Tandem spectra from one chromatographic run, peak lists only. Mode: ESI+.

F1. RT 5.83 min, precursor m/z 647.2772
Peak m/z | height
:-: | :-:
86.0999 | 46
136.0800 | 60
163.0813 | 39
164.0979 | 42
187.0918 | 42
190.0841 | 72
199.1806 | 66
201.1248 | 44
205.0996 | 69
227.1767 | 72
255.1111 | 62
271.1028 | 52
271.1495 | 47
283.1093 | 41
287.1394 | 42
299.1412 | 999
300.1447 | 150
301.1220 | 72
302.1272 | 45
317.1060 | 38
326.1227 | 51
327.1347 | 79
329.1518 | 51
413.1743 | 46
441.1661 | 138
443.1898 | 96
473.3248 | 93
647.2800 | 160

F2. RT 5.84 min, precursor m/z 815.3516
Peak m/z | height
:-: | :-:
120.0861 | 65
128.0546 | 55
134.0614 | 55
145.0522 | 70
151.0730 | 135
152.0767 | 59
156.0771 | 62
159.0774 | 61
177.0548 | 61
183.1264 | 77
189.1570 | 61
191.1087 | 104
214.1324 | 76
229.1169 | 62
279.2350 | 66
292.0883 | 73
324.2334 | 66
327.0900 | 60
423.2933 | 58
463.2854 | 999
464.2158 | 64
464.2922 | 235
497.2665 | 59
566.2922 | 61
639.3095 | 484
640.3184 | 226
641.3207 | 195
642.3247 | 68

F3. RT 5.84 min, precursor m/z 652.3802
Peak m/z | height
:-: | :-:
120.0857 | 62
136.0781 | 67
145.1003 | 59
159.1125 | 76
173.1203 | 60
184.0680 | 61
197.1314 | 79
207.1077 | 65
217.1623 | 68
227.1731 | 94
255.2121 | 58
263.1411 | 999
264.1466 | 282
275.2007 | 74
300.1424 | 60
398.2382 | 63
423.3354 | 86
425.3495 | 80
439.3330 | 85
439.3565 | 93
441.3368 | 99
442.3375 | 132
457.3586 | 59
473.2941 | 76
473.3301 | 111
566.3093 | 59
649.3631 | 138
650.3666 | 84

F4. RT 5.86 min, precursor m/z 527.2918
Peak m/z | height
:-: | :-:
95.0921 | 77
123.0451 | 674
124.0446 | 62
133.0682 | 50
147.0456 | 357
148.0450 | 54
149.0631 | 51
151.0756 | 69
155.0786 | 41
163.0758 | 47
177.0793 | 81
189.0513 | 54
191.1049 | 66
213.0565 | 44
215.0994 | 43
225.1084 | 44
229.0456 | 92
245.0378 | 57
305.2451 | 139
333.2413 | 999
334.2422 | 266
352.2664 | 51
357.2379 | 158
370.2340 | 51
371.2453 | 63
381.2404 | 62
398.2337 | 80
399.2464 | 84

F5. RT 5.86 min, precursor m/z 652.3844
Peak m/z | height
:-: | :-:
86.0986 | 70
136.0710 | 103
169.1855 | 57
184.0744 | 56
187.1496 | 61
201.1267 | 55
203.1802 | 89
213.1665 | 67
219.1805 | 61
227.1798 | 73
263.1414 | 999
264.1487 | 189
265.1346 | 59
302.6712 | 57
376.2306 | 61
407.3225 | 55
423.2159 | 56
424.3702 | 52
425.3369 | 86
439.3046 | 63
439.3600 | 53
441.3544 | 53
459.3758 | 56
473.3347 | 83
475.3499 | 95
476.3287 | 54
649.3706 | 68
650.3562 | 56

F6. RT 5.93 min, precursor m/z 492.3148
Peak m/z | height
:-: | :-:
86.1014 | 81
97.0476 | 52
104.1098 | 183
110.0724 | 138
120.0793 | 86
122.0536 | 57
125.0019 | 100
126.0541 | 50
127.0427 | 51
142.0722 | 62
144.0918 | 54
145.0994 | 56
149.1322 | 54
159.1148 | 157
161.0876 | 63
175.0790 | 97
178.1645 | 56
184.0735 | 999
184.1641 | 51
185.0220 | 54
185.0777 | 145
199.1812 | 67
204.0580 | 51
239.1385 | 54
253.0949 | 59
253.1620 | 54
263.2044 | 56
427.2829 | 54

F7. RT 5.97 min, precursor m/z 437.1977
Peak m/z | height
:-: | :-:
85.0336 | 51
87.0266 | 49
95.0614 | 59
109.1038 | 43
110.0738 | 167
111.0496 | 46
120.0789 | 60
124.0799 | 50
126.0293 | 43
130.0517 | 50
130.0833 | 56
133.0663 | 53
141.0100 | 68
143.0823 | 49
160.1246 | 46
161.1377 | 44
185.1260 | 62
195.0787 | 57
229.1523 | 43
253.0942 | 44
268.1824 | 48
280.9016 | 46
303.0823 | 74
303.1187 | 108
358.2475 | 43
437.1990 | 999

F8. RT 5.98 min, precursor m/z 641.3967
Peak m/z | height
:-: | :-:
123.0841 | 32
136.0708 | 33
151.0746 | 999
152.0806 | 101
173.1295 | 46
175.0762 | 106
177.0539 | 63
177.1639 | 36
189.1273 | 33
191.1059 | 117
202.1320 | 47
203.1762 | 32
213.1654 | 31
217.0872 | 130
247.1029 | 37
264.1276 | 29
291.1034 | 62
292.0924 | 48
299.1444 | 37
330.1697 | 30
389.3001 | 41
411.3322 | 38
465.2968 | 51
467.3203 | 164
468.3252 | 42
512.3708 | 39
530.3682 | 34
569.3561 | 36

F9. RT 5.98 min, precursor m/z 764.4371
Peak m/z | height
:-: | :-:
84.0463 | 64
86.1013 | 106
119.0883 | 95
173.1340 | 62
187.1131 | 75
189.0966 | 63
201.1221 | 79
229.1220 | 129
229.1509 | 62
273.1576 | 74
299.1381 | 250
300.1544 | 152
375.1828 | 74
413.2442 | 182
415.2195 | 75
437.1825 | 146
438.1917 | 117
453.1617 | 85
472.2777 | 63
475.1113 | 80
475.1747 | 999
476.1824 | 425
477.2048 | 73
526.3314 | 143
527.3287 | 136
587.2996 | 71
639.4188 | 104
696.4385 | 65

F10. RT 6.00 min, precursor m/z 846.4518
Peak m/z | height
:-: | :-:
119.0875 | 635
120.0878 | 45
127.0440 | 25
133.0643 | 26
135.0816 | 211
136.0826 | 44
145.1060 | 21
147.0674 | 45
234.1351 | 23
281.1418 | 237
295.1145 | 41
296.1317 | 24
415.1422 | 47
415.2155 | 999
416.1631 | 25
416.2181 | 310
417.2166 | 65
428.3935 | 20
432.2466 | 27
437.1998 | 369

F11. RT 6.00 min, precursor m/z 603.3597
Peak m/z | height
:-: | :-:
107.0832 | 90
109.1013 | 106
110.0733 | 70
120.0864 | 59
121.1067 | 56
135.1202 | 99
149.1302 | 116
151.0769 | 999
152.0783 | 134
153.1300 | 71
163.1511 | 84
164.0784 | 60
165.0909 | 73
175.0766 | 239
177.0942 | 88
183.1509 | 62
191.1090 | 371
192.1133 | 77
203.1149 | 67
205.1248 | 161
206.1341 | 65
217.0858 | 63
219.1333 | 72
261.1566 | 78
268.2243 | 77
287.2007 | 60
291.0942 | 68
327.1078 | 123

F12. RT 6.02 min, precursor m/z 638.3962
Peak m/z | height
:-: | :-:
86.0968 | 71
107.0855 | 106
109.1047 | 79
151.0539 | 95
151.0768 | 999
152.0787 | 94
153.1247 | 76
165.0942 | 191
175.0789 | 144
175.1244 | 93
175.1493 | 63
176.0834 | 86
177.0901 | 132
179.1498 | 71
185.1336 | 62
189.1644 | 76
191.1078 | 631
203.1836 | 89
205.1257 | 349
206.1363 | 68
216.0781 | 76
217.0871 | 93
221.1925 | 72
291.0854 | 112
327.1148 | 74
341.2490 | 100
409.3136 | 143
427.3325 | 76

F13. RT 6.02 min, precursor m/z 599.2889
Peak m/z | height
:-: | :-:
86.0992 | 40
129.1069 | 82
142.0180 | 41
151.0769 | 258
170.1136 | 42
175.0789 | 62
183.1596 | 56
191.1094 | 194
199.0161 | 40
203.1012 | 57
211.1443 | 57
215.1413 | 47
219.1451 | 62
244.0925 | 43
268.2268 | 88
273.1881 | 84
274.1813 | 47
313.1512 | 45
317.2291 | 41
337.2760 | 40
423.1557 | 57
423.2567 | 999
424.2558 | 337
425.2596 | 43
439.2383 | 40
482.2632 | 46
597.3226 | 53
599.2929 | 44

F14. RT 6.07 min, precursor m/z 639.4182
Peak m/z | height
:-: | :-:
86.0983 | 100
95.0841 | 60
97.1076 | 54
110.0704 | 57
113.0263 | 73
120.0795 | 58
137.0990 | 72
153.0975 | 91
163.1120 | 63
165.0920 | 999
166.0938 | 112
183.1150 | 57
187.1215 | 66
205.1246 | 95
209.1562 | 59
216.0926 | 83
217.0940 | 64
217.1594 | 94
217.2002 | 58
221.0854 | 54
229.1141 | 85
266.1279 | 74
342.1380 | 59
369.1823 | 58
399.3498 | 55
426.3367 | 55
427.3543 | 101
465.3065 | 113

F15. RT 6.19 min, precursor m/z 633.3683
Peak m/z | height
:-: | :-:
104.1031 | 44
133.1113 | 52
147.1145 | 44
151.0766 | 94
161.1281 | 65
165.0965 | 204
199.0216 | 59
205.1196 | 42
210.1863 | 42
213.1461 | 44
216.1175 | 42
257.1936 | 40
269.2083 | 38
322.9090 | 39
370.2339 | 40
381.1718 | 49
399.3274 | 50
401.3260 | 62
408.3015 | 49
419.3181 | 42
457.3321 | 999
458.3315 | 350
459.3418 | 45
460.3080 | 43
462.3197 | 45
475.3340 | 47
522.3058 | 40
633.3625 | 150

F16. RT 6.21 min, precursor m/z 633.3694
Peak m/z | height
:-: | :-:
84.0862 | 67
132.0294 | 78
154.0670 | 92
165.0885 | 101
167.1357 | 66
173.1367 | 81
177.1276 | 77
192.0554 | 68
198.0850 | 79
199.0224 | 85
203.1421 | 75
245.1071 | 91
245.1948 | 65
253.1991 | 66
254.2100 | 79
285.1612 | 72
287.2109 | 65
297.1687 | 65
313.2157 | 73
323.2192 | 66
343.1865 | 66
359.2365 | 67
455.3168 | 217
457.2326 | 78
457.3287 | 999
458.3455 | 188
459.3190 | 70
475.3464 | 69

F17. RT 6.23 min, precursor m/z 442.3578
Peak m/z | height
:-: | :-:
84.0835 | 53
85.0311 | 999
86.0336 | 48
95.0856 | 112
97.1047 | 64
109.0999 | 80
110.0746 | 73
119.0891 | 48
120.0922 | 55
121.1002 | 57
135.1161 | 64
144.1048 | 264
147.1201 | 74
149.1387 | 82
151.1143 | 45
158.1035 | 40
165.1600 | 85
167.1451 | 45
175.1542 | 47
177.1670 | 81
213.1203 | 44
227.1297 | 43
245.2336 | 90
255.1602 | 74
263.2391 | 104
269.1687 | 52
297.2185 | 42
442.3628 | 417

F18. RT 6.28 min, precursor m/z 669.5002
Peak m/z | height
:-: | :-:
84.0490 | 113
86.1004 | 102
127.0171 | 55
131.0898 | 54
136.0859 | 54
143.1098 | 60
153.0107 | 52
163.1057 | 48
173.1430 | 62
184.0668 | 75
187.1429 | 102
201.1144 | 52
207.1255 | 52
212.0939 | 57
235.1239 | 65
271.2429 | 50
301.0920 | 52
327.1985 | 52
430.1865 | 55
434.9075 | 71
449.3482 | 75
479.3162 | 82
491.3635 | 51
535.2805 | 52
569.2420 | 56
591.8303 | 60
661.7590 | 75
669.4980 | 999

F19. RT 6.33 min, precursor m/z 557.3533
Peak m/z | height
:-: | :-:
111.0456 | 85
123.0451 | 999
124.0461 | 153
137.0613 | 154
144.1038 | 70
147.0454 | 432
147.0830 | 74
161.0587 | 101
163.0740 | 66
201.0538 | 134
203.0697 | 92
217.1568 | 65
233.0794 | 145
277.0693 | 146
333.2767 | 270
334.2856 | 94
345.2770 | 106
361.2247 | 81
361.2737 | 933
362.2451 | 73
362.2834 | 240
363.2141 | 64
379.2855 | 152
385.2773 | 168
398.2762 | 78
409.2764 | 69
426.2777 | 149
427.2824 | 102

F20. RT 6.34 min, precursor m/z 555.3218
Peak m/z | height
:-: | :-:
95.0861 | 79
109.1068 | 103
111.0486 | 48
120.0855 | 57
123.0441 | 999
124.0490 | 71
131.0815 | 52
137.0631 | 127
141.0173 | 47
147.0480 | 423
149.0598 | 111
163.0763 | 70
189.0613 | 80
203.0709 | 82
229.0554 | 50
233.0820 | 47
333.2858 | 136
343.2657 | 71
361.2796 | 884
362.2820 | 236
379.2926 | 49
385.2867 | 163
399.2917 | 56
409.2740 | 63
426.2929 | 75
427.3005 | 92
437.2725 | 123
455.2922 | 46

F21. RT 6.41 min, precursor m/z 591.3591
Peak m/z | height
:-: | :-:
116.0678 | 49
126.0216 | 41
146.9803 | 96
147.1121 | 45
173.1358 | 72
175.1202 | 45
187.0963 | 48
188.1438 | 568
189.1448 | 66
199.1145 | 49
203.1861 | 41
215.1520 | 43
222.1289 | 761
223.1317 | 143
250.1292 | 69
275.1379 | 46
277.2237 | 59
278.1350 | 42
335.2151 | 999
336.2186 | 310
337.1961 | 62
337.2312 | 44
363.2055 | 262
364.2159 | 76
413.3163 | 53
476.2929 | 116
503.1772 | 49
531.2584 | 49

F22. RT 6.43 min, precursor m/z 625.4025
Peak m/z | height
:-: | :-:
135.1171 | 23
142.0212 | 23
151.0772 | 98
157.1232 | 25
175.0879 | 24
189.1719 | 35
191.1018 | 36
201.1680 | 45
205.1216 | 32
215.1740 | 45
217.1941 | 28
287.9515 | 26
311.9517 | 42
351.9662 | 34
393.9750 | 41
395.3318 | 25
413.3454 | 121
413.9819 | 57
414.3456 | 62
415.9825 | 49
476.0030 | 42
477.9979 | 87
540.0089 | 161
541.0117 | 43
558.0309 | 75
559.0370 | 34
622.0356 | 999
623.0387 | 408

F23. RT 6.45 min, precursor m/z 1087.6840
Peak m/z | height
:-: | :-:
104.1083 | 236
184.0767 | 150
390.2053 | 26
483.2464 | 22
502.3351 | 58
520.3451 | 999
521.3467 | 293
522.3472 | 67
523.3539 | 22
526.3309 | 23
534.3665 | 25
542.3299 | 154
543.3228 | 64
544.3455 | 622
545.3488 | 158
546.3508 | 66
566.3250 | 120
567.3261 | 34
568.2728 | 42
568.3442 | 968
569.3507 | 267
570.3558 | 72
590.3359 | 28
623.4487 | 37
647.4564 | 28
671.4395 | 48
1085.6632 | 39
1087.6812 | 506

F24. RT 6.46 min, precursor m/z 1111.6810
Peak m/z | height
:-: | :-:
104.1098 | 289
268.1606 | 57
366.1661 | 57
520.2158 | 52
520.2903 | 57
520.3424 | 218
521.3523 | 113
529.2838 | 53
542.3237 | 256
543.3324 | 142
544.3462 | 964
545.3546 | 353
560.2912 | 48
566.2650 | 53
566.3304 | 298
567.3116 | 105
568.2858 | 162
568.3467 | 999
569.3473 | 365
570.2803 | 49
570.3500 | 103
590.3167 | 118
591.3097 | 81
647.4440 | 51
671.4617 | 66
822.9661 | 59
1109.6561 | 47
1111.6880 | 354

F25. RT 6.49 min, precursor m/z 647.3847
Peak m/z | height
:-: | :-:
151.0747 | 61
175.0815 | 23
199.0223 | 59
217.1415 | 30
321.2859 | 24
471.2750 | 39
471.3498 | 999
472.3519 | 325
473.3620 | 47
647.3902 | 110

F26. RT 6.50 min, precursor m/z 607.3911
Peak m/z | height
:-: | :-:
133.1040 | 31
147.1155 | 35
151.0756 | 999
152.0777 | 99
159.0905 | 43
165.0921 | 83
175.0760 | 708
176.0796 | 140
177.0955 | 41
189.1389 | 33
191.0855 | 37
191.1113 | 40
201.1684 | 41
216.0796 | 90
217.0872 | 341
218.0856 | 67
243.1352 | 30
245.0810 | 35
247.0999 | 179
251.1618 | 35
291.0891 | 196
292.0863 | 43
293.2859 | 32
353.2275 | 74
413.3304 | 38
496.3113 | 41
496.3582 | 135
497.3560 | 65

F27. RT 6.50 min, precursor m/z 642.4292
Peak m/z | height
:-: | :-:
95.0857 | 24
120.0846 | 31
135.1107 | 20
151.0769 | 999
152.0814 | 54
165.0922 | 53
175.0746 | 107
189.1246 | 21
191.1087 | 40
205.1219 | 41
217.0856 | 59
247.0963 | 24
291.0892 | 151
293.0945 | 20
293.2830 | 34
413.3437 | 22
431.3546 | 95
496.3701 | 37

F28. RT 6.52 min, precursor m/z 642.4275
Peak m/z | height
:-: | :-:
86.0989 | 47
121.0862 | 52
123.0812 | 52
151.0761 | 999
152.0807 | 108
165.0909 | 158
175.0775 | 304
191.1062 | 71
203.0635 | 38
217.0874 | 118
229.1532 | 59
245.0752 | 39
247.1013 | 75
248.0892 | 28
251.1528 | 33
255.1172 | 33
291.0902 | 52
292.0938 | 27
333.2032 | 36
341.1260 | 34
348.1369 | 27
356.2225 | 28
375.2766 | 32
413.3425 | 57
431.3511 | 111
467.3089 | 37
496.3382 | 38
497.3687 | 39

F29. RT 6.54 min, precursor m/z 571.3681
Peak m/z | height
:-: | :-:
104.1105 | 112
120.0758 | 50
123.0443 | 49
135.1218 | 52
136.1180 | 48
147.1165 | 56
153.1124 | 57
175.0747 | 74
176.1266 | 46
184.0718 | 999
185.0683 | 61
191.0769 | 48
191.1802 | 56
201.1272 | 50
203.0741 | 55
216.0791 | 325
217.0853 | 470
218.0922 | 154
229.0825 | 46
247.0913 | 116
248.0939 | 54
281.2021 | 55
291.0744 | 79
291.0950 | 100
292.0904 | 50
327.0833 | 46
425.3376 | 52
496.3589 | 48

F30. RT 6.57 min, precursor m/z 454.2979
Peak m/z | height
:-: | :-:
155.0110 | 52
216.0633 | 23
239.2380 | 32
282.2809 | 119
283.2863 | 21
313.2746 | 999
314.2788 | 189

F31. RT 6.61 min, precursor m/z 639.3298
Peak m/z | height
:-: | :-:
120.0850 | 38
129.1103 | 42
139.1145 | 35
147.1163 | 50
165.0907 | 359
166.0937 | 62
167.0826 | 41
171.1492 | 41
176.0812 | 45
185.0904 | 32
187.1521 | 40
195.1432 | 40
199.0210 | 69
199.0912 | 36
203.1910 | 33
213.1366 | 35
219.1415 | 54
229.1593 | 110
234.1181 | 37
251.1495 | 114
398.2299 | 45
399.2213 | 46
400.3314 | 37
463.2035 | 35
463.2867 | 999
464.2932 | 357
465.2895 | 55
639.3264 | 95

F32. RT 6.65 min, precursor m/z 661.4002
Peak m/z | height
:-: | :-:
86.0985 | 40
104.0956 | 28
125.0768 | 32
129.1003 | 33
151.0760 | 46
163.1088 | 27
165.0935 | 105
166.0933 | 49
185.1344 | 26
197.1356 | 25
199.1100 | 37
261.1636 | 31
312.1855 | 27
333.2120 | 40
350.2397 | 33
351.2549 | 68
355.2640 | 25
417.2568 | 32
469.3401 | 32
478.3286 | 27
484.3575 | 37
485.2879 | 65
485.3643 | 999
486.3715 | 270
487.3770 | 54
488.3435 | 25
627.3577 | 29
661.3997 | 82

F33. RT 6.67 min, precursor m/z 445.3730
Peak m/z | height
:-: | :-:
85.0312 | 51
109.1017 | 21
116.0708 | 34
119.0876 | 28
137.0996 | 114
147.1209 | 24
151.0780 | 49
161.1339 | 24
165.0939 | 999
166.0970 | 108
191.1062 | 24
205.1233 | 40

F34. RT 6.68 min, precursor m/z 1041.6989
Peak m/z | height
:-: | :-:
104.1083 | 235
175.1187 | 22
184.0747 | 162
478.3284 | 42
496.2418 | 33
496.3403 | 999
497.3438 | 293
498.3487 | 68
510.3632 | 24
518.3221 | 89
519.3297 | 48
528.3561 | 26
529.3460 | 22
546.2512 | 27
546.3584 | 880
547.3629 | 250
548.3618 | 35
599.4485 | 57
600.4574 | 23

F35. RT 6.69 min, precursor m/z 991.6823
Peak m/z | height
:-: | :-:
104.1087 | 65
184.0751 | 75
478.3345 | 32
496.3442 | 999
497.3487 | 266
498.3492 | 48
599.4448 | 27
991.6826 | 207

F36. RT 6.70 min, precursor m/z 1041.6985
Peak m/z | height
:-: | :-:
104.1091 | 71
105.1108 | 48
327.2250 | 30
478.3384 | 45
496.3478 | 999
497.3520 | 361
499.3482 | 40
518.3266 | 335
519.3288 | 98
523.3684 | 34
545.3417 | 42
546.3608 | 485
547.3687 | 125
600.4614 | 32
745.4547 | 29
899.2958 | 37
1041.7034 | 164

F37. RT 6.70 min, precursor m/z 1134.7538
Peak m/z | height
:-: | :-:
104.1072 | 88
134.0471 | 53
184.0771 | 76
185.0813 | 97
186.0839 | 57
360.2239 | 46
402.2854 | 42
462.2596 | 57
480.3158 | 97
496.2048 | 49
496.3434 | 999
497.3466 | 266
498.3452 | 43
518.3270 | 359
518.5544 | 50
519.3254 | 170
520.3356 | 51
546.3589 | 57
662.4124 | 49
976.5361 | 43
985.4605 | 45

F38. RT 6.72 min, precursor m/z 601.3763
Peak m/z | height
:-: | :-:
95.0183 | 43
122.0160 | 48
135.1152 | 48
142.0210 | 50
151.0766 | 105
159.0342 | 58
165.0904 | 178
166.0907 | 42
170.0886 | 48
175.1515 | 44
181.0183 | 82
182.1015 | 47
185.1446 | 42
189.1602 | 67
199.0213 | 999
200.0239 | 65
205.0932 | 40
207.1344 | 71
217.0821 | 42
218.0307 | 48
221.1540 | 47
225.1910 | 38
239.1436 | 65
327.0652 | 41
381.1674 | 38
425.3361 | 40
436.2782 | 44
601.3759 | 325

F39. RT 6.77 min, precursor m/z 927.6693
Peak m/z | height
:-: | :-:
86.0969 | 46
147.0584 | 53
198.9968 | 55
227.1833 | 62
317.1782 | 170
335.1935 | 999
336.1957 | 150
337.2754 | 125
338.2864 | 60
351.1772 | 49
353.2043 | 520
354.2062 | 83
371.1794 | 46
371.2148 | 52
372.2094 | 82
380.1530 | 60
398.2545 | 52
595.4084 | 918
596.3470 | 65
596.4105 | 151
597.4034 | 55
606.3062 | 61
613.4177 | 465
614.4230 | 82
631.4344 | 344
632.4323 | 139
795.8929 | 47
827.0406 | 52

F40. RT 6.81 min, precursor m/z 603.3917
Peak m/z | height
:-: | :-:
81.0684 | 41
104.1073 | 107
111.1199 | 40
143.0819 | 36
148.1161 | 37
151.0767 | 79
153.1281 | 42
158.0293 | 42
162.9965 | 81
167.0706 | 103
175.1221 | 51
181.0169 | 37
184.0701 | 36
187.1399 | 67
189.1675 | 56
199.0207 | 999
200.0272 | 47
215.1062 | 51
217.0315 | 573
231.2200 | 40
247.0934 | 36
283.1754 | 40
335.2101 | 36
344.2039 | 44
409.3115 | 37
460.7674 | 39
469.3705 | 43
603.3914 | 147

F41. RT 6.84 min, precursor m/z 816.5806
Peak m/z | height
:-: | :-:
104.1096 | 274
120.0821 | 101
141.1065 | 40
179.1117 | 44
184.0546 | 41
184.0768 | 42
185.0787 | 49
187.1145 | 52
195.1442 | 45
212.1443 | 40
226.1271 | 44
228.1394 | 40
229.1479 | 49
316.1148 | 44
340.1406 | 47
418.1993 | 43
485.2705 | 512
486.2309 | 58
486.2653 | 128
487.2713 | 48
516.2412 | 39
522.3677 | 64
536.2051 | 41
543.4451 | 46
544.3421 | 999
545.3479 | 275
546.3471 | 65
622.0438 | 42

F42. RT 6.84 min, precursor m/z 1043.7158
Peak m/z | height
:-: | :-:
104.1101 | 195
130.0461 | 79
183.0394 | 49
207.0625 | 47
215.0469 | 47
313.2838 | 56
368.3485 | 46
395.2924 | 55
456.2523 | 56
465.2086 | 57
495.3002 | 47
499.2984 | 46
522.3633 | 999
523.3613 | 357
524.3685 | 130
543.2333 | 47
544.3589 | 81
545.3575 | 69
546.3469 | 65
596.3661 | 46
635.4226 | 54
1043.7194 | 287

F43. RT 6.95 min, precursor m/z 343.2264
Peak m/z | height
:-: | :-:
105.0416 | 202
110.9807 | 180
120.0815 | 188
121.1052 | 194
168.9646 | 160
184.2066 | 654
186.2242 | 999
200.2020 | 255
202.1783 | 194
202.2206 | 842
246.9152 | 199

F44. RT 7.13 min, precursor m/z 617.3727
Peak m/z | height
:-: | :-:
86.0956 | 29
105.0713 | 21
131.0779 | 26
137.0632 | 29
138.0643 | 32
149.1317 | 22
165.0915 | 52
177.0942 | 73
183.1082 | 33
191.1794 | 25
199.0237 | 120
200.0189 | 22
228.1191 | 22
246.1460 | 21
249.1738 | 21
251.1151 | 22
441.3376 | 999
442.3416 | 246
443.3450 | 76
499.2753 | 27
540.0073 | 26
558.0277 | 31
617.3704 | 130

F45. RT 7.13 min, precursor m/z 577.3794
Peak m/z | height
:-: | :-:
111.1167 | 47
123.1165 | 37
131.0854 | 37
137.0620 | 999
138.0656 | 133
141.0207 | 65
161.0613 | 280
163.0788 | 100
175.0772 | 53
177.0917 | 755
178.0973 | 78
184.0770 | 39
191.1070 | 255
192.1128 | 52
201.0921 | 68
202.0665 | 47
203.0747 | 190
205.1228 | 42
215.0723 | 40
233.0846 | 193
234.0855 | 49
259.0629 | 54
277.0737 | 136
279.0889 | 59
385.3562 | 39
466.3578 | 132
467.3562 | 46
541.3704 | 42

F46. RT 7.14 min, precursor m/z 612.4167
Peak m/z | height
:-: | :-:
111.1211 | 53
136.0805 | 33
137.0609 | 999
138.0615 | 119
141.0251 | 87
151.0810 | 60
159.0238 | 33
161.0401 | 35
161.0626 | 181
163.0772 | 115
165.0917 | 46
177.0939 | 470
178.1038 | 40
191.1091 | 309
193.1359 | 32
203.0701 | 83
205.1262 | 33
219.1502 | 44
233.0846 | 97
249.1824 | 43
275.2107 | 34
277.0138 | 34
277.0721 | 76
279.0894 | 71
341.3244 | 35
362.2930 | 34
466.3490 | 59
559.3684 | 32

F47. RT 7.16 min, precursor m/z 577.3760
Peak m/z | height
:-: | :-:
81.0723 | 79
86.0977 | 98
123.1143 | 61
137.0609 | 999
151.0751 | 117
161.0594 | 372
161.1300 | 65
163.0780 | 167
177.0931 | 658
178.0939 | 102
184.0824 | 83
191.0732 | 122
191.1078 | 271
192.1140 | 104
201.0845 | 130
203.0755 | 173
231.0631 | 83
233.0843 | 216
259.0623 | 108
261.0874 | 77
265.1878 | 59
273.1105 | 61
277.0742 | 200
279.0935 | 183
367.3342 | 79
385.3497 | 114
466.3430 | 171
538.7783 | 68

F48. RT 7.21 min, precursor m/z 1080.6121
Peak m/z | height
:-: | :-:
229.1534 | 66
299.1422 | 55
313.0591 | 48
313.1568 | 999
314.1574 | 213
341.3077 | 73
470.3165 | 44
482.3223 | 163
483.3036 | 45
483.3317 | 53
491.3268 | 42
526.3146 | 57
559.3150 | 41
599.3170 | 102
600.2388 | 50
600.2971 | 113
795.4059 | 57
860.9832 | 40
933.0755 | 39

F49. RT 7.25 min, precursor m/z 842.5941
Peak m/z | height
:-: | :-:
146.9828 | 103
187.1152 | 26
284.1311 | 22
307.2811 | 27
341.3069 | 53
487.2850 | 354
488.2885 | 65
542.3188 | 21
546.2595 | 30
546.3605 | 999
547.3635 | 305
548.3671 | 29

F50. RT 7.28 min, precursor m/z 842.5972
Peak m/z | height
:-: | :-:
146.9814 | 138
167.1067 | 72
184.0752 | 141
225.1653 | 54
228.1367 | 60
241.0821 | 72
312.1973 | 51
487.2829 | 489
488.2894 | 135
546.3599 | 999
547.3596 | 404
548.3383 | 87
557.2541 | 58
630.3380 | 57
838.6537 | 58

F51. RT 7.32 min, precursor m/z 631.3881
Peak m/z | height
:-: | :-:
123.1151 | 20
151.0763 | 91
152.0809 | 50
153.0808 | 31
162.9999 | 23
175.0762 | 22
191.1027 | 30
198.9982 | 24
199.0207 | 121
200.0256 | 27
279.2315 | 21
345.1805 | 23
455.3521 | 999
456.3609 | 244
457.3575 | 72
480.3577 | 21
613.3819 | 63
631.3894 | 100

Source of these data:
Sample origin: Mus musculus
Acquired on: maXis
Study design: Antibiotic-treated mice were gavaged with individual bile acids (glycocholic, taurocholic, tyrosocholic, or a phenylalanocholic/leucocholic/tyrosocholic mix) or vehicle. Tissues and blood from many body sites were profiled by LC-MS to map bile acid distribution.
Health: healthy
Material: ileum
Treatment: vehicle gavage
Background: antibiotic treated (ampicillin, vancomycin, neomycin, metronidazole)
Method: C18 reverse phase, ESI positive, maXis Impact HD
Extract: methanol-water (7:3)
Study: Antibiotic Mice All Tissue
Keywords: Antibiotics, Bile Acids, Mice tissue
